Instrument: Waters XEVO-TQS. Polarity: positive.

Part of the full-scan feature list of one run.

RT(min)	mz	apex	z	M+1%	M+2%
8.07	56.129	6.2e6	-	-	-
8.07	305.047	5.5e6	-	-	-
8.07	161.095	4.3e6	-	-	-
8.07	189.464	4.2e6	-	-	-
8.09	173.583	4.8e6	-	-	-
8.10	189.208	5.7e6	-	-	-
8.10	260.864	4.8e6	-	-	-
8.12	666.859	7.1e6	-	-	-
8.12	666.795	6.7e6	-	-	-
8.12	665.899	6.1e6	-	-	-
8.12	667.051	4.9e6	-	-	-
8.12	174.991	4.6e6	-	-	-
8.12	165.514	4.4e6	-	-	-
8.12	158.918	4.0e6	-	-	-
8.14	227.758	4.2e6	-	-	-
8.15	148.799	7.2e6	-	-	-
8.15	133.878	4.3e6	-	-	-
8.15	161.159	4.2e6	-	-	-
8.15	120.685	3.8e6	-	-	-
8.17	186.903	4.3e6	-	-	-
8.17	117.547	4.3e6	-	-	-
8.19	181.459	6.0e6	-	-	-
8.19	157.317	4.2e6	-	-	-
8.20	128.434	4.4e6	-	-	-
8.20	184.085	4.2e6	-	-	-
8.22	149.055	7.9e6	-	-	-
8.22	149.184	7.5e6	-	-	-
8.22	149.120	7.4e6	-	-	-
8.22	148.735	6.9e6	-	-	-
8.22	148.671	6.5e6	-	-	-
8.22	305.111	6.2e6	-	-	-
8.22	120.557	4.5e6	-	-	-
8.22	345.259	4.1e6	-	-	-
8.22	182.548	4.0e6	-	-	-
8.24	177.361	4.5e6	-	-	-
8.25	145.277	5.6e6	-	-	-
8.25	184.277	4.9e6	-	-	-
8.27	149.248	7.8e6	-	-	-
8.27	148.927	7.6e6	-	-	-
8.27	173.519	6.0e6	-	-	-
8.27	120.941	5.5e6	-	-	-
8.27	56.001	4.7e6	-	-	-
8.29	111.015	6.3e6	-	-	-
8.29	111.207	6.2e6	-	-	-
8.29	110.887	5.8e6	-	-	-
8.29	55.937	4.8e6	-	-	-
8.30	153.090	5.5e6	-	-	-
8.30	156.484	4.9e6	-	-	-
8.30	120.813	4.9e6	-	-	-
8.30	176.592	4.7e6	-	-	-
8.30	158.021	4.2e6	-	-	-
8.30	157.957	4.2e6	-	-	-
8.32	148.607	6.2e6	-	-	-
8.32	166.923	5.5e6	-	-	-
8.32	138.745	4.5e6	-	-	-
8.32	387.134	4.2e6	-	-	-
8.34	158.982	5.2e6	-	-	-
8.34	166.794	4.9e6	-	-	-
8.34	167.115	4.6e6	-	-	-
8.35	144.509	5.5e6	-	-	-
8.35	134.134	5.3e6	-	-	-
8.35	226.670	4.8e6	-	-	-
8.37	187.095	6.9e6	-	-	-
8.37	166.090	5.0e6	-	-	-
8.37	166.666	4.6e6	-	-	-
8.37	304.727	4.3e6	-	-	-
8.39	55.873	5.2e6	-	-	-
8.39	167.051	4.7e6	-	-	-
8.39	166.730	4.5e6	-	-	-
8.40	56.065	5.4e6	-	-	-
8.40	165.770	4.5e6	-	-	-
8.40	158.213	4.2e6	-	-	-
8.42	174.479	7.4e6	-	-	-
8.42	176.656	6.3e6	-	-	-
8.42	305.047	6.2e6	-	-	-
8.42	255.037	6.0e6	-	-	-
8.42	255.229	5.8e6	-	-	-
8.42	149.312	5.7e6	-	-	-
8.42	56.001	5.4e6	-	-	-
8.44	176.592	7.3e6	-	-	-
8.44	187.031	6.2e6	-	-	-
8.44	254.909	6.0e6	-	-	-
8.44	305.496	5.7e6	-	-	-
8.44	228.399	5.2e6	-	-	-
8.44	110.887	4.1e6	-	-	-
8.45	332.005	6.7e6	-	-	-
8.45	187.223	5.8e6	-	-	-
8.45	228.527	4.2e6	-	-	-
8.47	332.773	6.9e6	-	-	-
8.47	186.903	6.7e6	-	-	-
8.47	128.434	5.9e6	-	-	-
8.47	332.453	5.1e6	-	-	-
8.47	322.656	5.1e6	-	-	-
8.47	138.681	4.6e6	-	-	-
8.49	186.967	6.6e6	-	-	-
8.49	331.876	6.3e6	-	-	-
8.49	227.694	5.2e6	-	-	-
8.50	144.701	7.8e6	-	-	-
8.50	305.175	7.1e6	-	-	-
8.50	332.581	6.4e6	-	-	-
